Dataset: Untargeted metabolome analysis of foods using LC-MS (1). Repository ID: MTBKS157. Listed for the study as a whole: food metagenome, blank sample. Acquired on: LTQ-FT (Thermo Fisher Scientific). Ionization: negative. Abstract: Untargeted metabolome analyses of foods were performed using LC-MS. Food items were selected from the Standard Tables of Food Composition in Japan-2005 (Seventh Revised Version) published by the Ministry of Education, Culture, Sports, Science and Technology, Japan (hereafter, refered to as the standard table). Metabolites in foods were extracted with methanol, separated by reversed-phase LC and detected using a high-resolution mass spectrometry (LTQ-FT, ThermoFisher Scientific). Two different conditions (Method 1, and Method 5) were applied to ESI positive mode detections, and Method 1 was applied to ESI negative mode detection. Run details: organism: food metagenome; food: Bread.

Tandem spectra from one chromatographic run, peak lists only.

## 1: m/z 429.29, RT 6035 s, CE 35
341.30 100.0
357.61 76.3
255.24 70.9
385.35 65.7
339.34 56.1
411.31 46.8
317.43 31.3
409.20 28.8
363.48 25.7
325.16 25.5
392.07 22.8
193.02 18.5
367.26 17.6
414.46 17.5
299.50 16.9
397.27 16.7
263.36 16.6
227.83 14.7
413.26 14.1
401.76 13.4
369.46 13.0
410.53 12.7
343.34 12.6
301.09 12.2
173.14 12.2
385.96 11.8
412.04 11.7
399.92 11.7
349.20 11.6
158.96 11.4
358.68 10.9
374.36 10.9
366.53 10.0
356.72 9.3
371.18 9.0
323.31 8.6

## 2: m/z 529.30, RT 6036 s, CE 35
429.18 100.0

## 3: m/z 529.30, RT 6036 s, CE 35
429.17 100.0
480.28 40.6
430.19 11.4
281.13 3.6
331.16 2.8

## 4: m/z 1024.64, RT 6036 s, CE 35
529.13 100.0
970.42 19.9
822.37 18.1
662.49 12.3
966.77 9.9
429.14 9.9
416.75 8.5

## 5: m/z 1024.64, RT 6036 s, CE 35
429.32 100.0
776.19 74.3
523.70 63.4
529.77 54.0
993.62 37.7
927.67 35.8
923.75 34.7
953.47 29.8
772.36 26.3
701.64 24.7
945.34 24.4
528.19 20.9
661.19 17.8
530.43 16.7
709.70 16.6
968.96 16.1
727.51 15.5
859.17 13.0
970.41 12.1

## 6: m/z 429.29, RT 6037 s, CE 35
255.34 100.0
341.39 37.5
411.59 35.6
339.30 31.5
355.33 30.2
410.92 28.0
327.41 13.7
391.04 13.1
343.07 12.2
357.58 11.2
409.18 10.7
257.36 10.1
397.32 7.7
349.61 6.2
369.77 6.0
385.46 5.3
179.29 5.1
367.42 5.1
384.27 5.0
369.12 4.7
386.67 4.7
176.76 4.6
159.19 4.6
393.43 4.6
263.30 4.4
265.30 4.1
181.12 3.8
330.66 3.7
293.37 3.6
321.63 3.4
201.24 3.3
175.84 3.2
241.09 2.8
365.10 2.8
413.18 2.8
401.17 2.6

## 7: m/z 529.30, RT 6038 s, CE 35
429.14 100.0
255.28 1.3

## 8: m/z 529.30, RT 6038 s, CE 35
429.12 100.0
480.35 4.9
430.10 4.3
281.10 1.5
331.11 1.4

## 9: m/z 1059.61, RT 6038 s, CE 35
1005.38 100.0
685.63 36.9
841.80 35.7
1040.05 22.6

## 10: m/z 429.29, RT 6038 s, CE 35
255.35 100.0
385.31 59.0
341.33 46.3
339.44 40.7
357.26 35.8
411.46 28.9
410.31 16.8
414.27 16.5
325.25 15.6
369.31 14.1
321.49 13.9
393.09 12.0
337.35 11.9
343.55 11.7
313.26 9.2
159.82 8.6
366.57 7.7
293.44 6.7
161.78 6.7
375.06 6.5
386.51 5.9
370.42 5.4
402.32 4.7
211.05 4.3
315.14 4.3
335.28 4.2
137.20 3.7
305.36 3.6
196.99 3.5
267.29 3.2
244.74 3.1
397.36 3.1
323.34 2.9
261.05 2.9
173.26 2.6
317.33 2.6

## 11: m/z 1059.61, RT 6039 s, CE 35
1017.72 100.0
1041.63 84.8
1024.95 83.5
1015.25 46.1
872.54 45.2
999.23 37.1
960.60 36.8
943.35 26.2
1000.10 21.9
606.96 20.8

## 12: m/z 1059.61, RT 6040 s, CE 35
983.53 100.0
1009.87 95.1
299.37 85.1
959.67 44.4
777.68 40.7
887.78 38.9
669.89 25.6
998.31 23.2
716.57 21.4
1041.27 19.1
879.62 14.5

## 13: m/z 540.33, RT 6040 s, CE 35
480.31 100.0
255.29 1.9

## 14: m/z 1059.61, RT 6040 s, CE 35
622.59 100.0
961.64 97.3
785.76 82.3
891.66 67.7
876.75 40.0
1014.13 38.0
598.26 32.5
995.62 24.3
1024.38 23.3
1041.90 21.6
703.30 17.7

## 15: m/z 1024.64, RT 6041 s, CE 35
529.07 100.0
672.66 31.8
715.05 31.1
825.26 29.4
773.77 26.3
530.31 23.7
899.77 18.0
953.68 16.3
607.25 12.7
965.58 12.7
727.47 11.9
971.79 11.8
690.61 11.0
396.96 9.7

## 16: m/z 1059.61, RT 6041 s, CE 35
1042.84 100.0
972.76 85.2
765.47 61.1
987.64 45.2
1043.49 32.1
514.35 25.0
693.61 17.5

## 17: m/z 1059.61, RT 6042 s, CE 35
797.13 100.0

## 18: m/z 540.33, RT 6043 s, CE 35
480.28 100.0
255.35 1.5

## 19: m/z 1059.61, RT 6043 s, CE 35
999.94 100.0
1042.41 73.0
1024.84 39.4
860.15 38.1
814.67 26.5
944.92 20.9

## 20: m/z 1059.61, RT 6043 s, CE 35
780.44 100.0
989.31 93.4
1041.39 66.1
1023.26 55.4
313.39 53.3
788.53 47.3
510.60 42.3
718.36 34.7
311.32 31.0
1002.36 30.2
945.81 19.7
1043.41 16.1

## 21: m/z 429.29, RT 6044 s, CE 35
255.39 100.0
411.46 72.6
357.72 35.7
312.31 33.8
358.37 32.7
400.19 31.6
385.65 28.6
281.11 25.8
412.32 21.4
371.06 20.8
175.84 20.3
169.10 18.9
388.19 17.8
354.33 15.0
359.30 14.5
256.48 14.1
340.39 13.3
271.22 12.9
227.39 12.2
323.28 12.2
249.23 11.0
372.81 11.0
386.35 9.0
284.86 8.7
394.24 8.5
161.04 8.4
369.13 8.4
327.36 8.0
191.02 6.4
167.06 6.0
338.36 5.3
413.63 5.3
268.51 4.9
202.01 4.4
342.36 3.7
184.01 2.2

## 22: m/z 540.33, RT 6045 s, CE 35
480.28 100.0
255.29 2.0

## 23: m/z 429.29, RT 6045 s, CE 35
411.45 100.0
358.37 58.9
256.58 57.8
386.22 45.0
397.34 36.9
361.50 33.0
357.36 29.5
179.24 28.0
168.89 26.7
368.32 26.6
412.42 23.5
227.11 21.7
385.32 19.1
370.56 18.2
345.33 17.1
220.06 16.7
369.50 15.6
360.68 15.4
367.34 14.3
389.33 13.6
255.07 11.2
353.52 10.7
282.29 9.5
349.59 9.2
374.60 8.9
331.31 8.9
414.60 8.6
410.31 8.5
393.46 8.5
322.36 8.0
283.33 7.8
230.98 7.4
371.29 7.3
400.52 6.6
388.56 6.2
292.42 5.6

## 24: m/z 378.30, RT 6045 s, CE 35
115.92 100.0
334.42 26.6
360.56 2.2
333.78 1.2

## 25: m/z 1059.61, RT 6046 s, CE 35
831.25 100.0
945.57 81.6
915.37 44.7
986.31 43.6
857.80 41.7
773.64 35.9
987.05 31.7
853.05 30.7
313.19 28.9
969.67 19.6

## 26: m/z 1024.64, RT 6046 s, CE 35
970.04 100.0
529.60 88.7
607.87 82.2
690.68 69.9
982.65 66.7
872.07 51.5
924.68 42.8
846.25 40.4
743.15 28.0
989.94 28.0
589.64 22.7

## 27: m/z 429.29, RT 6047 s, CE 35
255.30 100.0
411.51 97.0
339.59 29.9
385.31 27.6
281.08 22.7
197.09 21.9
331.17 20.5
412.39 18.0
399.37 17.7
275.15 17.4
338.45 15.1
202.15 14.8
396.45 14.4
371.33 13.2
161.50 12.3
386.21 12.3
367.09 11.8
256.52 10.8
393.74 10.4
272.10 8.5
172.82 8.5
382.52 8.0
227.26 7.3
168.84 7.3
357.55 7.2
387.48 7.1
223.35 7.1
414.49 7.0
413.41 6.8
358.47 5.7
159.99 5.6
397.24 5.3
158.74 5.3
329.91 5.1
249.01 5.1
166.78 5.0

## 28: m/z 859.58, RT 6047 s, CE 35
281.30 100.0
577.31 41.0
279.30 32.3
417.23 27.6
553.37 23.3
293.15 18.7
579.63 17.8
571.51 14.3
578.96 12.8
296.99 12.6
241.19 11.8
605.73 6.5
805.91 6.5
657.67 5.4
471.58 4.9
415.24 4.7
597.55 4.4
315.23 3.9
798.05 3.9
339.16 3.8
401.09 3.6
580.24 3.5
569.48 3.4
787.57 3.3
419.33 2.9
595.77 2.8
823.83 2.5
249.20 2.2
809.27 2.0
829.75 1.9
441.12 1.9
511.27 1.7
813.40 1.7
816.09 1.6
476.82 1.6
503.22 1.5

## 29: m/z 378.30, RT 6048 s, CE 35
115.93 100.0
334.35 20.1
360.32 1.3

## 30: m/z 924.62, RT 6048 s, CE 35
480.36 100.0
594.19 31.3
750.50 28.1
429.16 18.6
409.48 10.4
700.86 5.7
865.37 4.4
906.67 2.8
888.69 2.8
685.25 2.5
905.42 1.8
763.57 1.2
610.49 1.1

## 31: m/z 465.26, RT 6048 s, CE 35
447.40 100.0
449.40 34.6
448.44 33.3
421.50 17.8
429.11 12.3
403.50 9.9
432.30 7.6
211.12 6.9
202.98 6.2
385.44 6.2
450.47 5.1
219.28 4.4
446.77 3.5
359.66 3.3
323.47 3.0
393.97 2.9
427.66 2.8
318.42 2.8
239.12 2.7
194.99 2.5
465.43 2.3
438.70 2.2
278.18 2.1
296.79 2.0
347.54 1.8
405.42 1.7
175.28 1.6
281.47 1.3
324.41 1.0

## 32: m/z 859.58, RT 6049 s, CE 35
579.33 100.0
417.21 75.4
279.36 61.1
281.20 52.7
577.09 37.9
297.00 21.3
240.96 15.0
605.59 14.6
597.51 14.5
821.59 9.9
841.28 9.5
255.49 8.4
533.18 6.3
661.87 5.5
841.97 5.4
293.43 5.1
595.54 4.9
356.30 4.7
414.98 4.3
283.46 4.2
277.36 3.9
813.26 3.9
391.23 3.5
511.42 3.5
287.43 2.9
804.68 2.6
687.73 2.2
603.59 2.0

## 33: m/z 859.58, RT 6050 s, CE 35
281.44 100.0
417.50 96.1
297.19 85.5
418.28 79.0
579.30 78.6
580.54 69.0
578.33 67.0
800.12 48.7
788.28 45.9
814.29 45.4
577.43 41.3
293.29 41.2
842.28 40.7
598.61 40.6
824.12 40.1
279.24 36.9
798.06 36.7
310.29 27.4
597.29 26.5
554.65 25.5
391.63 24.3
294.16 19.4
282.34 19.0
595.77 18.2
722.11 16.2
283.40 15.4
581.16 15.0
416.19 12.4
501.36 12.0
241.12 11.8
816.33 11.1
802.51 9.6
284.50 8.6
341.54 8.4
822.18 8.1
387.23 7.7

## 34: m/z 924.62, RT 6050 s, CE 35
480.38 100.0
594.28 64.6
750.30 33.2
409.43 11.3
429.14 9.1
535.48 6.0
906.34 5.4
426.38 5.1
293.27 3.8
722.40 3.5
681.74 3.4
523.44 3.0
644.36 2.0
825.43 1.9
494.72 1.8
407.04 1.5
740.46 1.4
865.54 1.2

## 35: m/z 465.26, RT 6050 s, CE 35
447.37 100.0
449.43 27.5
448.41 21.8
403.47 13.5
445.45 11.8
385.38 9.5
429.17 7.6
337.88 7.3
337.22 6.1
421.49 5.1
210.97 4.8
211.89 4.6
202.85 4.3
166.96 3.9
283.19 3.5
225.27 3.4
300.08 3.3
370.15 3.3
259.10 3.0
393.48 2.5
367.98 2.3
377.26 2.1
281.28 2.0
407.72 1.8
248.83 1.7
450.30 1.6
435.59 1.2
391.68 1.1

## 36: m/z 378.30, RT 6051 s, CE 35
116.03 100.0
334.36 27.8
359.22 1.1

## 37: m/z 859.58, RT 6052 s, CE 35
579.30 100.0
281.22 59.1
577.48 54.1
842.07 47.4
417.29 35.7
279.57 34.2
240.95 27.1
581.49 18.6
535.32 16.5
415.21 12.8
283.32 11.9
305.23 11.7
529.40 11.6
605.56 11.2
595.53 10.8
315.03 9.7
828.15 9.6
603.22 9.2
597.54 8.2
363.64 7.6
297.23 6.7
391.61 6.6
571.49 5.1
701.87 5.0
295.35 3.9

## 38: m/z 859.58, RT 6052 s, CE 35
579.46 100.0
815.79 68.1
417.23 64.8
279.21 55.0
814.57 36.5
597.24 30.4
419.40 29.3
577.56 26.2
554.16 25.8
293.11 19.3
281.33 17.3
530.08 16.9
841.69 16.0
282.45 15.2
415.45 14.1
580.63 13.1
297.12 12.4
683.38 11.7
595.60 10.3
553.41 10.2
418.42 10.2
241.20 8.9
571.57 8.7
772.08 8.7
603.61 8.4
391.33 7.8
453.03 7.5
280.34 7.4
529.22 7.1
575.38 6.7
527.00 6.5
842.75 6.5
581.53 6.4
297.82 6.4
305.11 6.3
598.58 6.0

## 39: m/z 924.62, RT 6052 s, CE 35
480.26 100.0
594.30 59.0
750.31 25.5
429.20 16.1
535.21 11.3
409.24 10.2
865.58 3.6
823.10 3.3
824.72 3.2
582.36 2.9
435.29 2.8
480.93 2.1
478.43 1.6
672.32 1.5
385.27 1.4
523.57 1.2

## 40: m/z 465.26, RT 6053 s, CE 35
447.41 100.0
449.38 40.2
448.37 33.3
421.31 24.4
428.92 21.5
429.56 11.5
401.66 7.8
405.42 7.5
450.26 7.3
431.27 6.6
309.26 6.2
403.44 4.7
437.43 4.0
171.13 3.3
350.09 3.1
293.41 3.0
319.07 3.0
211.26 2.9
261.07 2.6
375.22 1.7
418.97 1.5
269.36 1.2
